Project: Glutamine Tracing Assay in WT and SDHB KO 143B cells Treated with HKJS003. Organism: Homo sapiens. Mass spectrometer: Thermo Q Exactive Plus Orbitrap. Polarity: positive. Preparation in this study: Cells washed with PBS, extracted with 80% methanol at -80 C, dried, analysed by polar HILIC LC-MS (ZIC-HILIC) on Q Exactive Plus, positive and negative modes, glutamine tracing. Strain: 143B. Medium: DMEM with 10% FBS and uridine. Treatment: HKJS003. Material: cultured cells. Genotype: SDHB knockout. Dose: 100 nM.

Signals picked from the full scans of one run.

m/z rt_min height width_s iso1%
383.218 6.22 3.1e4 17 -
121.084 6.22 3.1e4 19 -
237.196 6.22 3.0e4 22 -
97.992 6.22 2.9e4 17 -
368.425 6.24 4.9e4 45 -
120.973 6.24 4.1e4 15 -
226.012 6.24 4.1e4 22 -
192.138 6.24 3.2e4 28 -
141.051 6.26 6.6e4 52 -
198.017 6.26 4.0e4 32 -
166.975 6.26 3.3e4 17 -
140.959 6.26 3.1e4 15 -
182.048 6.29 2.4e5 19 -
144.928 6.29 2.1e5 22 -
158.027 6.29 6.1e4 42 -
168.946 6.29 5.2e4 15 -
283.130 6.29 5.1e4 23 -
163.133 6.29 4.9e4 48 -
78.956 6.29 4.4e4 28 -
234.918 6.29 4.1e4 13 -
236.149 6.29 3.2e4 9 -
191.103 6.29 2.8e4 10 -
204.134 6.31 5.6e5 15 -
104.107 6.31 5.6e5 7 6
238.012 6.31 1.2e5 25 -
105.045 6.31 8.8e4 16 -
192.125 6.31 7.6e4 22 -
301.143 6.31 4.6e4 19 -
82.014 6.31 3.6e4 23 -
97.040 6.31 2.8e4 12 -
165.139 6.31 2.7e4 13 -
130.086 6.34 4.0e5 7 -
152.057 6.34 1.7e5 9 -
288.228 6.34 8.1e4 20 -
220.041 6.34 5.7e4 6 -
367.144 6.34 4.5e4 15 -
108.081 6.34 3.8e4 30 -
400.887 6.34 3.5e4 13 -
142.142 6.34 3.2e4 12 -
156.042 6.34 3.0e4 10 -
188.129 6.34 2.8e4 12 -
187.108 6.36 3.9e5 25 13
193.122 6.36 1.1e5 14 -
221.075 6.36 1.0e5 13 -
372.319 6.36 9.7e4 109 -
146.027 6.36 9.2e4 25 -
166.064 6.36 8.0e4 68 -
267.059 6.36 7.2e4 14 -
188.105 6.36 7.1e4 26 -
168.077 6.36 6.3e4 45 -
260.053 6.36 5.1e4 19 -
128.082 6.36 4.0e4 30 -
190.013 6.36 3.3e4 10 -
178.036 6.36 3.2e4 12 -
283.175 6.36 3.0e4 16 -
83.086 6.39 4.2e4 26 -
164.930 6.39 4.0e4 39 -
162.113 6.39 4.0e4 17 -
445.165 6.39 3.8e4 7 -
217.068 6.39 3.8e4 9 -
148.097 6.41 6.3e5 16 6
194.048 6.41 5.7e5 28 7
174.039 6.41 1.3e5 14 -
194.103 6.41 1.3e5 14 -
74.024 6.41 7.9e4 14 -
175.023 6.41 7.7e4 12 -
216.049 6.41 5.4e4 16 -
315.172 6.41 5.1e4 16 -
273.048 6.41 5.0e4 10 -
385.256 6.41 3.7e4 35 -
100.022 6.41 3.7e4 19 -
160.153 6.41 3.3e4 13 -
129.102 6.43 4.5e5 9 -
118.082 6.43 3.6e5 14 -
202.043 6.43 1.7e5 20 -
257.074 6.43 1.5e5 14 -
122.096 6.43 9.7e4 65 -
204.087 6.43 9.4e4 33 -
284.197 6.43 8.7e4 72 -
274.045 6.43 8.7e4 12 -
746.606 6.43 7.7e4 13 -
154.134 6.43 5.2e4 20 -
176.092 6.43 5.1e4 20 -
169.134 6.43 4.8e4 49 -
164.107 6.43 3.9e4 25 -
251.054 6.43 3.7e4 10 -
244.079 6.46 5.1e5 17 14
70.066 6.46 4.0e5 17 -
258.072 6.46 2.8e5 14 -
118.092 6.46 2.8e5 14 -
222.109 6.46 2.5e5 20 -
140.068 6.46 2.1e5 16 -
301.111 6.46 2.1e5 16 -
320.143 6.46 1.7e5 17 -
127.050 6.46 1.5e5 20 -
198.124 6.46 1.2e5 12 -
267.158 6.46 1.0e5 29 -
74.099 6.46 8.8e4 42 -
114.128 6.46 8.4e4 98 -
261.145 6.46 7.3e4 12 -
178.024 6.46 6.6e4 14 -
250.179 6.46 5.9e4 16 -
314.065 6.46 5.9e4 12 -
74.101 6.46 4.4e4 14 -
319.055 6.46 4.1e4 20 -
658.510 6.46 3.7e4 43 -
127.123 6.46 3.2e4 39 -
124.100 6.46 3.2e4 10 -
245.076 6.48 3.4e5 16 -
374.214 6.48 1.9e5 13 -
118.095 6.48 1.8e5 14 -
247.083 6.48 1.3e5 16 -
140.986 6.48 1.1e5 32 -
396.196 6.48 1.0e5 14 -
118.105 6.48 8.6e4 10 -
72.086 6.48 7.7e4 14 -
293.080 6.48 6.8e4 13 -
216.030 6.48 6.3e4 17 -
136.064 6.48 5.8e4 23 -
331.163 6.48 5.3e4 12 -
160.097 6.48 4.8e4 33 -
167.107 6.48 4.4e4 10 -
72.073 6.48 4.1e4 7 -
357.177 6.48 3.2e4 10 -
84.081 6.51 4.3e5 22 -
288.203 6.51 3.7e5 19 14
298.161 6.51 2.2e5 13 -
194.085 6.51 1.6e5 34 -
158.118 6.51 1.4e5 26 -
257.057 6.51 1.0e5 16 -
418.178 6.51 9.9e4 14 -
105.045 6.51 9.8e4 23 -
356.218 6.51 9.8e4 10 -
373.138 6.51 9.6e4 14 -
760.585 6.51 7.4e4 20 57
163.047 6.51 7.0e4 13 -
297.243 6.51 6.2e4 32 -
341.182 6.51 5.6e4 28 -
131.086 6.51 5.3e4 22 -
351.143 6.51 5.2e4 10 -
747.609 6.51 4.1e4 12 -
190.050 6.51 3.7e4 26 -
300.159 6.51 3.4e4 10 -
80.050 6.53 3.3e5 17 -
291.085 6.53 1.6e5 12 -
222.117 6.53 1.2e5 20 -
313.067 6.53 1.1e5 14 -
196.064 6.53 1.0e5 16 -
315.062 6.53 6.0e4 12 -
303.133 6.53 6.0e4 13 -
786.601 6.53 5.5e4 13 -
139.988 6.53 5.2e4 26 -
169.170 6.53 4.8e4 13 -
500.297 6.53 4.8e4 12 -
221.092 6.53 4.5e4 17 -
89.073 6.53 3.5e4 19 -
302.115 6.53 3.4e4 13 -
126.078 6.53 3.3e4 9 -
83.061 6.55 4.9e5 7 -
124.087 6.55 3.6e5 71 -
79.022 6.55 3.5e5 102 -
152.057 6.55 2.9e5 13 -
89.108 6.55 1.5e5 101 -
217.118 6.55 1.3e5 24 -
227.114 6.55 1.1e5 29 -
256.059 6.55 9.0e4 19 -
203.077 6.55 8.9e4 13 -
145.097 6.55 8.3e4 32 -
341.104 6.55 7.9e4 14 -
263.135 6.55 7.8e4 22 -
124.076 6.55 5.8e4 30 -
166.073 6.55 5.6e4 17 -
313.108 6.55 5.5e4 35 -
313.176 6.55 5.1e4 23 -
247.028 6.55 4.2e4 10 -
91.095 6.55 3.8e4 9 -
118.077 6.58 1.9e5 10 -
118.094 6.58 1.4e5 16 -
257.124 6.58 1.3e5 24 -
160.133 6.58 6.7e4 17 -
172.170 6.58 6.6e4 12 -
143.118 6.58 5.6e4 16 -
137.071 6.58 4.9e4 39 -
309.072 6.58 4.7e4 10 -
141.102 6.58 4.6e4 46 -
150.092 6.58 4.4e4 41 -
108.081 6.58 3.8e4 13 -
136.076 6.60 5.4e5 4 -
284.099 6.60 3.5e5 13 -
110.072 6.60 1.4e5 105 -
225.173 6.60 1.2e5 69 -
146.154 6.60 5.9e4 45 -
380.337 6.60 5.1e4 10 -
114.105 6.60 4.0e4 35 -
236.164 6.60 3.2e4 6 -
322.055 6.63 2.9e5 16 -
270.145 6.63 9.4e4 17 -
136.087 6.63 7.6e4 71 -
142.086 6.63 7.6e4 37 -
119.074 6.63 6.1e4 7 -
307.077 6.63 5.4e4 12 -
128.082 6.63 4.7e4 7 -
238.075 6.63 3.2e4 17 -
121.082 6.65 3.4e5 6 -
152.057 6.65 3.2e5 9 -
97.085 6.65 6.6e4 72 -
125.091 6.65 5.2e4 10 -
347.108 6.65 4.9e4 10 -
165.068 6.65 4.7e4 48 -
171.153 6.65 4.4e4 16 -
120.078 6.67 6.3e5 6 -
83.061 6.67 4.5e5 7 -
99.092 6.67 7.9e4 171 -
138.091 6.67 5.5e4 46 -
310.176 6.67 5.2e4 22 -
160.035 6.70 2.8e5 17 -
183.149 6.70 1.9e5 134 -
248.027 6.70 9.3e4 6 -
156.102 6.72 4.6e5 14 -
72.072 6.72 1.8e5 7 -
98.072 6.72 1.2e5 98 -
363.090 6.72 1.1e5 10 -
158.165 6.72 9.8e4 49 -
213.094 6.72 6.5e4 20 -
122.080 6.75 2.2e5 6 -
118.123 6.75 1.9e5 86 -
192.074 6.75 1.8e5 27 -
116.081 6.75 1.5e5 10 -
153.102 6.75 1.4e5 7 -
98.061 6.75 1.3e5 13 -
106.053 6.75 8.7e4 95 -
121.100 6.75 6.6e4 11 -
180.102 6.75 6.1e4 30 -
121.075 6.75 5.5e4 9 -
550.628 6.75 4.3e4 16 -
138.053 6.77 3.1e5 14 -
73.070 6.77 1.5e5 14 -
327.158 6.77 1.5e5 17 -
128.144 6.77 1.2e5 83 -
144.066 6.77 1.1e5 14 -
73.076 6.77 9.6e4 16 -
96.069 6.77 7.5e4 19 -
112.095 6.77 7.5e4 124 -
332.175 6.77 6.4e4 9 -
157.097 6.79 6.4e5 14 9
71.063 6.79 4.9e5 14 -
203.139 6.79 3.0e5 13 -
112.113 6.79 1.9e5 85 -
124.089 6.79 1.5e5 11 -
252.049 6.79 1.4e5 22 -
126.103 6.79 1.2e5 20 -
213.123 6.79 1.1e5 45 -
182.070 6.79 1.0e5 17 -
185.184 6.79 1.0e5 22 -
522.169 6.79 8.4e4 16 -
205.066 6.79 7.5e4 13 -
144.081 6.79 7.3e4 14 -
292.127 6.79 6.9e4 11 -
151.035 6.79 6.8e4 55 -
393.206 6.79 6.0e4 88 -
178.119 6.79 6.0e4 23 -
119.085 6.79 5.0e4 10 -
133.099 6.82 3.0e5 72 -
163.111 6.82 2.0e5 14 -
137.060 6.82 1.9e5 16 -
160.097 6.82 1.3e5 16 -
155.154 6.82 1.1e5 81 -
103.055 6.82 9.7e4 17 -
143.069 6.82 9.6e4 14 -
227.079 6.82 9.3e4 13 -
245.150 6.82 7.4e4 22 -
189.123 6.84 6.2e5 14 -
116.074 6.84 5.8e5 16 -
183.079 6.84 2.8e5 19 -
223.108 6.84 2.6e5 14 -
227.048 6.84 2.1e5 22 -
206.081 6.84 1.7e5 11 -
164.071 6.84 1.7e5 17 -
125.108 6.84 1.6e5 121 -
122.097 6.84 1.6e5 26 -
213.112 6.84 1.5e5 11 -
160.076 6.84 1.4e5 13 -
121.094 6.84 1.3e5 14 -
116.053 6.84 1.1e5 23 -
220.037 6.84 1.1e5 17 -
126.092 6.84 8.7e4 22 -
94.066 6.84 8.5e4 34 -
208.097 6.84 7.9e4 11 -
155.118 6.84 7.0e4 79 -
102.055 6.84 3.4e4 19 -
184.181 6.86 5.7e5 139 -
211.105 6.86 4.5e5 13 13
211.200 6.86 2.5e5 120 -
191.130 6.86 2.2e5 13 -
132.081 6.86 1.7e5 16 -
183.169 6.86 9.1e4 48 -
273.090 6.86 8.4e4 17 -
109.065 6.86 8.2e4 19 -
445.165 6.86 7.4e4 26 -
275.104 6.86 6.2e4 14 -
566.198 6.86 5.4e4 13 -
405.200 6.86 4.7e4 36 -
320.054 6.86 4.2e4 17 -
204.063 6.89 6.4e5 16 -
241.155 6.89 4.8e5 14 13
242.019 6.89 2.4e5 23 -
141.114 6.89 1.2e5 72 -
171.090 6.89 1.0e5 23 -
632.157 6.89 9.9e4 16 -
267.072 6.89 9.8e4 20 -
261.121 6.89 9.7e4 10 -
103.087 6.89 5.4e4 51 -
182.107 6.89 4.7e4 13 -
327.130 6.89 3.9e4 14 -
182.003 6.89 3.7e4 6 -
182.091 6.91 2.7e5 16 -
163.054 6.91 1.9e5 48 -
109.076 6.91 1.3e5 40 -
251.054 6.91 1.1e5 24 -
107.049 6.91 1.1e5 16 -
385.137 6.91 8.2e4 11 -
193.095 6.91 7.9e4 39 -
307.065 6.91 7.9e4 16 -
426.151 6.91 7.7e4 13 -
273.108 6.91 7.4e4 12 -
399.250 6.91 6.8e4 37 -
174.149 6.91 5.8e4 53 -
99.100 6.91 5.5e4 42 -
289.206 6.91 4.9e4 11 -
388.254 6.91 4.3e4 40 -
225.131 6.94 1.8e5 180 -
260.197 6.94 1.4e5 33 -
117.139 6.94 1.0e5 42 -
260.059 6.94 8.5e4 14 -
313.321 6.94 7.3e4 39 -
311.023 6.94 6.0e4 9 -
142.159 6.94 5.5e4 52 -
186.124 6.94 5.3e4 40 -
658.511 6.94 3.3e4 6 -
129.139 6.96 3.0e5 69 -
429.101 6.96 2.5e5 19 25
144.982 6.96 2.4e5 56 -
143.082 6.96 1.7e5 30 -
286.104 6.96 1.4e5 22 -
407.106 6.96 7.6e4 17 -
95.086 6.96 5.6e4 72 -
165.063 6.96 5.4e4 6 -
215.158 6.96 4.8e4 48 -
172.170 6.96 4.7e4 52 -
117.068 6.98 6.3e5 7 -
437.133 6.98 1.2e5 23 -
147.078 6.98 8.6e4 65 -
343.234 6.98 7.1e4 19 -
142.948 6.98 7.0e4 94 -
172.035 6.98 7.0e4 14 -
146.154 6.98 7.0e4 19 -
140.068 6.98 6.7e4 14 -
198.007 6.98 6.1e4 29 -
165.068 6.98 5.9e4 33 -
445.075 6.98 5.7e4 7 -
322.187 6.98 5.3e4 14 -
306.159 6.98 4.7e4 7 -
168.123 6.98 4.3e4 17 -
550.629 6.98 3.6e4 22 -
385.178 6.98 3.5e4 10 -
178.127 6.98 3.0e4 17 -
146.081 7.01 3.3e5 22 -
264.001 7.01 6.9e4 12 -
285.070 7.01 6.7e4 12 -
230.114 7.01 6.6e4 16 -
133.061 7.01 5.9e4 9 -
570.458 7.01 4.9e4 55 -
81.070 7.01 4.6e4 48 -
171.138 7.01 4.6e4 20 -
170.081 7.01 4.3e4 53 -
248.027 7.03 2.0e5 12 -
110.060 7.03 1.9e5 20 -
82.066 7.03 7.7e4 30 -
118.082 7.03 6.6e4 9 -
222.112 7.03 6.3e4 46 -
213.160 7.03 4.9e4 45 -
536.374 7.03 3.7e4 22 -
140.120 7.03 3.3e4 12 -
198.113 7.03 3.3e4 26 -
182.165 7.06 6.4e5 111 -
229.155 7.06 3.8e5 13 12
141.051 7.06 7.2e4 19 -
161.092 7.06 5.6e4 17 -
105.070 7.06 3.1e4 6 -
125.038 7.08 1.5e5 27 -
146.093 7.08 1.2e5 14 -
224.059 7.08 8.0e4 14 -
166.065 7.08 7.0e4 23 -
78.956 7.08 4.9e4 13 -
212.033 7.08 4.3e4 9 -
168.946 7.08 4.3e4 7 -
233.063 7.08 4.2e4 6 -
178.036 7.08 4.2e4 25 -
84.045 7.08 3.6e4 7 -
276.144 7.08 3.3e4 9 -
